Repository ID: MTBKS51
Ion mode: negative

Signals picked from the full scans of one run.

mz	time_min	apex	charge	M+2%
325.192	14.58	2.6e1	-	-
263.165	14.58	1.2e1	-	-
145.928	14.59	1.2e1	-	-
448.248	14.59	6.5e0	-	-
654.429	14.60	1.3e1	-	-
655.424	14.62	7.0e1	-	-
465.345	14.62	4.7e1	-	-
659.611	14.62	8.1e0	-	-
200.865	14.63	4.9e1	-	-
137.012	14.63	1.9e1	-	-
692.541	14.65	3.2e1	-	-
572.439	14.65	1.9e1	-	-
669.493	14.66	2.3e1	-	-
128.931	14.66	1.1e1	-	-
321.215	14.66	7.6e0	-	-
485.288	14.66	4.2e1	-	-
113.931	14.66	2.8e1	-	-
274.798	14.66	1.9e1	-	-
822.461	14.66	1.3e1	-	-
466.345	14.68	1.9e1	-	-
437.345	14.69	2.1e1	-	-
197.865	14.69	1.1e1	-	-
409.248	14.70	2.5e1	-	-
486.295	14.71	1.4e1	-	-
757.511	14.71	1.0e1	-	-
113.927	14.71	2.1e1	-	-
272.790	14.71	1.9e1	-	-
901.694	14.71	1.7e1	-	-
926.236	14.72	6.1e0	-	-
697.506	14.73	3.0e1	-	-
692.551	14.73	2.9e1	-	-
684.523	14.74	2.0e1	-	-
1033.755	14.74	1.1e1	-	-
198.866	14.75	1.1e1	-	-
283.791	14.76	1.7e1	-	-
447.258	14.77	2.7e1	-	-
683.496	14.77	2.6e1	-	-
765.448	14.77	2.0e1	-	-
438.349	14.77	1.5e1	-	-
691.549	14.78	6.2e1	-	-
